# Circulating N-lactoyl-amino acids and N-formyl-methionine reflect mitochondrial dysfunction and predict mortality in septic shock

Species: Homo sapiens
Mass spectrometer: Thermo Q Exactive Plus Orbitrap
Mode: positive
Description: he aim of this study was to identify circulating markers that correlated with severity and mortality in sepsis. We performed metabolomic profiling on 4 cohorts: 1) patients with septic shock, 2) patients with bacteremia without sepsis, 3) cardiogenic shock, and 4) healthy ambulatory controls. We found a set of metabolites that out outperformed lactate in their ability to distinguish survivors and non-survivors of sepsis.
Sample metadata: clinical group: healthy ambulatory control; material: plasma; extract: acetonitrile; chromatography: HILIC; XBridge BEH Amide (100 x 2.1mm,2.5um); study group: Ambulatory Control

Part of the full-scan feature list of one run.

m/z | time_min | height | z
526.100 | 6.00 | 2.5e5 | -
505.036 | 6.00 | 2.3e5 | -
337.981 | 6.00 | 1.9e5 | -
434.984 | 6.00 | 1.8e5 | -
135.003 | 6.00 | 1.7e5 | -
250.102 | 6.02 | 9.1e5 | -
296.065 | 6.02 | 6.9e5 | -
155.043 | 6.02 | 6.1e5 | -
341.031 | 6.02 | 6.0e5 | -
259.027 | 6.02 | 5.8e5 | -
133.061 | 6.02 | 5.6e5 | -
444.098 | 6.02 | 3.6e5 | -
873.900 | 6.02 | 3.6e5 | -
414.108 | 6.02 | 3.3e5 | -
332.105 | 6.02 | 2.8e5 | -
423.033 | 6.02 | 2.5e5 | -
246.951 | 6.02 | 2.1e5 | -
534.410 | 6.02 | 2.0e5 | -
99.055 | 6.02 | 1.6e5 | -
128.948 | 6.04 | 9.3e5 | -
109.026 | 6.04 | 2.7e5 | -
281.009 | 6.04 | 2.6e5 | -
524.952 | 6.04 | 2.5e5 | -
938.862 | 6.04 | 2.4e5 | -
217.082 | 6.06 | 9.0e5 | -
239.064 | 6.06 | 7.4e5 | -
283.028 | 6.06 | 6.4e5 | -
105.004 | 6.06 | 5.2e5 | -
104.982 | 6.06 | 4.0e5 | -
844.879 | 6.06 | 2.9e5 | -
365.030 | 6.06 | 2.9e5 | -
128.970 | 6.06 | 2.4e5 | -
296.918 | 6.06 | 2.4e5 | -
186.968 | 6.06 | 2.3e5 | -
268.966 | 6.06 | 1.9e5 | -
787.958 | 6.06 | 1.7e5 | -
199.006 | 6.06 | 1.3e5 | -
574.910 | 6.08 | 6.9e5 | -
104.981 | 6.08 | 5.1e5 | -
522.430 | 6.08 | 3.7e5 | -
463.886 | 6.08 | 2.8e5 | -
739.417 | 6.08 | 2.8e5 | -
721.876 | 6.08 | 2.2e5 | -
128.904 | 6.08 | 2.1e5 | -
128.937 | 6.08 | 2.1e5 | -
616.413 | 6.08 | 2.0e5 | -
648.891 | 6.08 | 1.9e5 | -
762.877 | 6.08 | 1.7e5 | -
159.076 | 6.10 | 8.6e5 | -
615.911 | 6.10 | 7.9e5 | -
148.060 | 6.10 | 6.0e5 | -
170.092 | 6.10 | 4.1e5 | -
105.001 | 6.10 | 3.2e5 | -
337.130 | 6.10 | 2.9e5 | -
214.056 | 6.10 | 2.7e5 | -
226.999 | 6.10 | 2.6e5 | -
253.999 | 6.10 | 2.4e5 | -
481.915 | 6.10 | 2.3e5 | -
712.084 | 6.10 | 2.0e5 | -
466.076 | 6.12 | 4.1e5 | -
548.079 | 6.12 | 4.0e5 | -
318.900 | 6.12 | 2.8e5 | -
984.924 | 6.12 | 2.8e5 | -
856.860 | 6.12 | 2.7e5 | -
123.042 | 6.12 | 2.5e5 | -
733.856 | 6.12 | 1.6e5 | -
791.897 | 6.14 | 4.3e5 | -
428.124 | 6.14 | 3.6e5 | -
346.121 | 6.14 | 3.3e5 | -
226.979 | 6.14 | 2.5e5 | -
657.414 | 6.14 | 2.0e5 | -
212.972 | 6.16 | 3.7e5 | -
751.398 | 6.16 | 2.7e5 | -
915.404 | 6.16 | 1.2e5 | -
738.916 | 6.18 | 9.5e5 | -
820.919 | 6.18 | 6.4e5 | -
943.924 | 6.18 | 5.2e5 | -
850.441 | 6.18 | 4.3e5 | 2
891.443 | 6.18 | 4.0e5 | 2
545.889 | 6.18 | 3.6e5 | -
996.904 | 6.18 | 3.3e5 | -
821.420 | 6.18 | 2.9e5 | -
706.932 | 6.18 | 2.6e5 | -
826.980 | 6.18 | 2.5e5 | -
269.061 | 6.18 | 2.3e5 | -
546.955 | 6.18 | 2.1e5 | -
252.953 | 6.18 | 1.5e5 | -
878.960 | 6.19 | 9.3e5 | 1
704.952 | 6.19 | 8.8e5 | -
919.962 | 6.19 | 8.5e5 | -
130.958 | 6.19 | 8.3e5 | -
756.458 | 6.19 | 8.2e5 | -
551.450 | 6.19 | 8.1e5 | 2
861.920 | 6.19 | 7.6e5 | -
785.478 | 6.19 | 7.5e5 | -
510.449 | 6.19 | 7.3e5 | 2
826.480 | 6.19 | 6.1e5 | -
518.965 | 6.19 | 5.9e5 | -
78.106 | 6.19 | 5.3e5 | -
604.433 | 6.19 | 5.3e5 | -
269.143 | 6.19 | 5.2e5 | -
802.018 | 6.19 | 5.2e5 | -
686.435 | 6.19 | 5.1e5 | -
879.461 | 6.19 | 4.7e5 | 2
432.980 | 6.19 | 4.7e5 | -
810.916 | 6.19 | 4.6e5 | -
768.438 | 6.19 | 4.4e5 | -
809.440 | 6.19 | 4.1e5 | 2
333.955 | 6.19 | 3.7e5 | -
766.927 | 6.19 | 3.3e5 | -
554.999 | 6.19 | 2.4e5 | -
442.950 | 6.19 | 2.2e5 | -
575.411 | 6.19 | 2.1e5 | -
351.993 | 6.19 | 2.0e5 | -
792.399 | 6.19 | 1.6e5 | -
966.523 | 6.19 | 1.6e5 | -
80.769 | 6.19 | 1.5e5 | -
96.329 | 6.19 | 1.4e5 | -
178.009 | 6.19 | 1.0e5 | -
70.326 | 6.19 | 1.0e5 | -
660.963 | 6.21 | 9.0e5 | -
691.495 | 6.21 | 8.9e5 | -
228.022 | 6.21 | 8.8e5 | -
75.444 | 6.21 | 8.5e5 | -
172.979 | 6.21 | 8.2e5 | -
744.476 | 6.21 | 8.0e5 | -
813.998 | 6.21 | 8.0e5 | 2
270.977 | 6.21 | 7.8e5 | -
633.453 | 6.21 | 7.5e5 | 2
779.917 | 6.21 | 7.1e5 | -
732.496 | 6.21 | 6.9e5 | -
720.014 | 6.21 | 6.9e5 | 2
773.498 | 6.21 | 6.6e5 | -
432.973 | 6.21 | 6.2e5 | -
351.019 | 6.21 | 6.2e5 | -
896.002 | 6.21 | 6.1e5 | -
187.007 | 6.21 | 5.9e5 | -
797.459 | 6.21 | 5.9e5 | -
742.967 | 6.21 | 5.4e5 | -
902.922 | 6.21 | 5.0e5 | 2
645.434 | 6.21 | 5.0e5 | -
460.923 | 6.21 | 4.5e5 | -
908.483 | 6.21 | 4.4e5 | -
294.938 | 6.21 | 4.2e5 | -
128.960 | 6.21 | 4.1e5 | -
515.047 | 6.21 | 4.0e5 | -
84.556 | 6.21 | 3.9e5 | -
937.002 | 6.21 | 3.9e5 | -
950.960 | 6.21 | 3.8e5 | -
684.925 | 6.21 | 3.7e5 | -
469.447 | 6.21 | 3.6e5 | -
351.030 | 6.21 | 3.5e5 | -
481.428 | 6.21 | 3.5e5 | -
824.969 | 6.21 | 3.4e5 | -
780.419 | 6.21 | 3.3e5 | -
949.483 | 6.21 | 3.3e5 | -
272.006 | 6.21 | 3.3e5 | -
989.984 | 6.21 | 3.2e5 | 2
973.445 | 6.21 | 3.1e5 | 2
698.416 | 6.21 | 2.8e5 | -
974.923 | 6.21 | 2.7e5 | -
868.957 | 6.21 | 2.6e5 | -
788.935 | 6.21 | 2.5e5 | -
360.946 | 6.21 | 2.4e5 | -
688.958 | 6.21 | 2.3e5 | -
169.980 | 6.21 | 2.3e5 | -
985.426 | 6.21 | 2.3e5 | -
93.667 | 6.21 | 2.2e5 | -
187.012 | 6.21 | 1.9e5 | -
71.657 | 6.21 | 1.8e5 | -
108.249 | 6.21 | 1.7e5 | -
73.551 | 6.21 | 1.4e5 | -
256.300 | 6.21 | 1.3e5 | -
960.964 | 6.23 | 8.3e5 | -
715.456 | 6.23 | 7.8e5 | -
351.024 | 6.23 | 7.6e5 | -
855.000 | 6.23 | 7.5e5 | -
638.010 | 6.23 | 6.3e5 | -
884.020 | 6.23 | 6.2e5 | -
433.035 | 6.23 | 6.2e5 | -
786.954 | 6.23 | 6.2e5 | -
563.431 | 6.23 | 5.0e5 | -
838.461 | 6.23 | 4.8e5 | -
268.970 | 6.23 | 4.1e5 | -
439.925 | 6.23 | 3.8e5 | -
251.983 | 6.23 | 3.8e5 | -
855.501 | 6.23 | 3.7e5 | -
486.488 | 6.23 | 3.4e5 | -
896.502 | 6.23 | 3.3e5 | -
920.463 | 6.23 | 3.2e5 | -
694.986 | 6.23 | 2.1e5 | -
956.406 | 6.23 | 1.5e5 | -
674.455 | 6.25 | 7.2e5 | 2
914.902 | 6.25 | 6.7e5 | -
602.922 | 6.25 | 6.4e5 | -
228.992 | 6.25 | 6.1e5 | -
931.941 | 6.25 | 5.6e5 | 2
646.911 | 6.25 | 5.5e5 | -
278.943 | 6.25 | 3.9e5 | -
955.902 | 6.25 | 3.7e5 | -
761.517 | 6.25 | 2.9e5 | -
944.423 | 6.25 | 2.7e5 | -
187.010 | 6.25 | 2.6e5 | -
105.042 | 6.25 | 1.6e5 | -
105.007 | 6.25 | 1.6e5 | -
554.942 | 6.25 | 1.4e5 | -
586.891 | 6.27 | 8.9e5 | -
520.919 | 6.27 | 7.8e5 | -
87.977 | 6.27 | 7.7e5 | -
504.887 | 6.27 | 7.0e5 | -
105.005 | 6.27 | 6.3e5 | -
728.914 | 6.27 | 6.2e5 | -
709.894 | 6.27 | 5.3e5 | -
542.927 | 6.27 | 4.9e5 | -
639.872 | 6.27 | 4.8e5 | -
627.891 | 6.27 | 4.6e5 | -
680.874 | 6.27 | 4.0e5 | -
481.930 | 6.27 | 3.5e5 | -
564.908 | 6.27 | 3.2e5 | -
624.929 | 6.27 | 3.1e5 | -
378.921 | 6.27 | 3.0e5 | -
482.906 | 6.27 | 2.9e5 | -
774.856 | 6.27 | 2.6e5 | -
815.859 | 6.27 | 2.1e5 | -
106.971 | 6.27 | 1.9e5 | -
545.018 | 6.29 | 8.0e5 | -
422.885 | 6.29 | 7.0e5 | -
356.913 | 6.29 | 6.4e5 | -
318.900 | 6.29 | 4.6e5 | -
340.882 | 6.29 | 4.4e5 | -
400.903 | 6.29 | 4.1e5 | -
627.022 | 6.29 | 3.7e5 | -
296.918 | 6.29 | 2.7e5 | -
208.938 | 6.29 | 2.2e5 | -
465.013 | 6.29 | 2.1e5 | -
402.882 | 6.29 | 1.3e5 | -
225.034 | 6.29 | 1.2e5 | -
486.977 | 6.31 | 9.1e5 | 1
443.013 | 6.31 | 8.5e5 | 1
441.034 | 6.31 | 7.1e5 | 1
503.008 | 6.31 | 6.7e5 | 1
140.068 | 6.31 | 4.5e5 | -
568.980 | 6.31 | 4.3e5 | 1
147.076 | 6.31 | 3.7e5 | -
244.079 | 6.31 | 3.5e5 | -
548.977 | 6.31 | 2.8e5 | -
526.969 | 6.31 | 2.6e5 | -
592.940 | 6.31 | 2.6e5 | -
570.959 | 6.31 | 2.3e5 | -
546.997 | 6.31 | 1.9e5 | -
370.999 | 6.31 | 1.6e5 | -
78.956 | 6.31 | 1.6e5 | -
654.940 | 6.31 | 1.5e5 | -
247.004 | 6.31 | 1.0e5 | -
673.090 | 6.33 | 6.5e5 | 1
695.072 | 6.33 | 6.2e5 | 1
717.054 | 6.33 | 4.1e5 | 1
739.036 | 6.33 | 2.9e5 | 1
209.073 | 6.33 | 2.7e5 | -
396.987 | 6.33 | 1.3e5 | -
161.137 | 6.33 | 1.0e5 | -
173.128 | 6.33 | 9.5e4 | -
781.028 | 6.33 | 9.2e4 | -
629.126 | 6.35 | 9.6e5 | 1
155.043 | 6.35 | 3.8e5 | -
353.023 | 6.35 | 2.4e5 | 1
152.032 | 6.35 | 2.2e5 | -
159.113 | 6.35 | 2.1e5 | -
375.005 | 6.35 | 2.0e5 | -
268.101 | 6.35 | 1.8e5 | -
381.079 | 6.35 | 1.5e5 | -
266.094 | 6.35 | 1.3e5 | -
203.102 | 6.35 | 9.0e4 | -
263.056 | 6.35 | 8.4e4 | -
78.765 | 6.35 | 8.3e4 | -
288.119 | 6.35 | 8.1e4 | -
271.090 | 6.35 | 7.6e4 | -
260.074 | 6.35 | 7.3e4 | -
219.097 | 6.35 | 5.8e4 | -
258.110 | 6.35 | 5.5e4 | -
259.061 | 6.35 | 5.5e4 | -
261.076 | 6.35 | 5.1e4 | -
167.048 | 6.35 | 4.6e4 | -
271.077 | 6.35 | 4.0e4 | -
152.101 | 6.35 | 4.0e4 | -
110.060 | 6.35 | 3.8e4 | -
376.142 | 6.37 | 8.6e5 | -
176.103 | 6.37 | 6.1e5 | -
217.155 | 6.37 | 3.7e5 | -
165.051 | 6.37 | 3.3e5 | -
185.032 | 6.37 | 1.8e5 | -
367.121 | 6.37 | 1.6e5 | -
214.058 | 6.37 | 1.4e5 | -
82.052 | 6.37 | 6.0e4 | -
263.087 | 6.37 | 5.6e4 | -
330.098 | 6.37 | 5.6e4 | -
142.035 | 6.37 | 4.9e4 | -
324.150 | 6.39 | 1.5e5 | -
95.060 | 6.39 | 1.4e5 | -
109.060 | 6.39 | 1.4e5 | -
289.071 | 6.39 | 6.2e4 | -
249.119 | 6.39 | 5.2e4 | -
327.008 | 6.39 | 3.3e4 | -
124.087 | 6.41 | 2.8e5 | -
194.033 | 6.41 | 2.7e5 | -
392.116 | 6.41 | 2.5e5 | -
157.074 | 6.41 | 1.9e5 | -
359.124 | 6.41 | 1.7e5 | -
263.124 | 6.41 | 1.4e5 | -
395.117 | 6.41 | 1.4e5 | -
266.124 | 6.41 | 1.4e5 | -
153.158 | 6.41 | 9.7e4 | -
93.045 | 6.41 | 7.6e4 | -
288.087 | 6.41 | 5.6e4 | -
204.123 | 6.41 | 5.5e4 | -
501.198 | 6.41 | 5.4e4 | -
135.080 | 6.41 | 5.1e4 | -
112.087 | 6.41 | 5.0e4 | -
532.215 | 6.41 | 4.8e4 | -
128.107 | 6.41 | 4.7e4 | -
224.095 | 6.41 | 4.3e4 | -
137.071 | 6.41 | 4.1e4 | -
108.044 | 6.41 | 3.9e4 | -
119.086 | 6.41 | 3.3e4 | -
257.074 | 6.43 | 3.2e5 | -
257.062 | 6.43 | 1.2e5 | -
430.161 | 6.43 | 9.2e4 | -
129.139 | 6.43 | 7.7e4 | -
87.055 | 6.43 | 6.9e4 | -
229.129 | 6.43 | 4.5e4 | -
524.223 | 6.43 | 3.2e4 | -
207.142 | 6.43 | 3.2e4 | -
111.055 | 6.45 | 2.8e5 | -
279.056 | 6.45 | 1.6e5 | -
337.153 | 6.45 | 1.3e5 | -
301.038 | 6.45 | 9.4e4 | -
232.129 | 6.45 | 7.3e4 | -
191.066 | 6.45 | 7.1e4 | -
323.020 | 6.45 | 5.8e4 | -
290.884 | 6.45 | 4.7e4 | -
245.113 | 6.45 | 4.2e4 | -
349.110 | 6.45 | 4.2e4 | -
151.070 | 6.45 | 4.2e4 | -
109.076 | 6.45 | 3.9e4 | -
486.865 | 6.45 | 3.5e4 | -
356.856 | 6.45 | 3.2e4 | -
371.187 | 6.47 | 1.5e5 | -
108.056 | 6.47 | 1.3e5 | -
250.892 | 6.47 | 1.3e5 | -
399.127 | 6.47 | 1.0e5 | -
136.062 | 6.47 | 8.6e4 | -
175.119 | 6.47 | 7.9e4 | -
184.920 | 6.47 | 6.5e4 | -
288.004 | 6.47 | 6.1e4 | -
89.042 | 6.47 | 4.7e4 | -
266.923 | 6.47 | 4.2e4 | -
275.072 | 6.47 | 3.5e4 | -
253.090 | 6.47 | 3.3e4 | -
368.002 | 6.49 | 7.8e4 | -
342.016 | 6.49 | 7.8e4 | -
375.098 | 6.49 | 5.1e4 | -
126.055 | 6.49 | 3.8e4 | -
346.020 | 6.51 | 2.9e5 | -
298.101 | 6.51 | 2.5e5 | -
371.223 | 6.51 | 1.5e5 | -
270.885 | 6.51 | 1.0e5 | -
253.079 | 6.51 | 6.8e4 | -
365.203 | 6.51 | 6.7e4 | -
138.066 | 6.51 | 4.6e4 | -
320.034 | 6.53 | 3.4e5 | 1
74.096 | 6.53 | 2.7e5 | -
144.934 | 6.53 | 1.5e5 | -
172.172 | 6.53 | 9.8e4 | -
228.098 | 6.53 | 7.7e4 | -
140.034 | 6.53 | 6.5e4 | -
478.980 | 6.53 | 5.6e4 | -
311.124 | 6.53 | 5.5e4 | -
146.081 | 6.53 | 5.1e4 | -
126.066 | 6.53 | 4.8e4 | -
168.066 | 6.53 | 4.1e4 | -
418.050 | 6.53 | 3.9e4 | -
154.061 | 6.53 | 3.9e4 | -
286.865 | 6.53 | 3.9e4 | -
148.073 | 6.53 | 3.6e4 | -
76.039 | 6.53 | 3.4e4 | -
382.837 | 6.55 | 8.0e5 | -
284.870 | 6.55 | 5.7e5 | -
132.066 | 6.55 | 4.7e5 | -
205.118 | 6.55 | 4.6e5 | -
191.103 | 6.55 | 4.5e5 | 1
183.965 | 6.55 | 3.8e5 | -
137.983 | 6.55 | 3.4e5 | -
102.055 | 6.55 | 3.4e5 | -
75.055 | 6.55 | 3.0e5 | -
404.819 | 6.55 | 2.9e5 | -
502.786 | 6.55 | 2.7e5 | -
135.096 | 6.55 | 2.5e5 | -
278.862 | 6.55 | 2.4e5 | -
435.017 | 6.55 | 2.4e5 | 1
364.171 | 6.55 | 2.1e5 | -
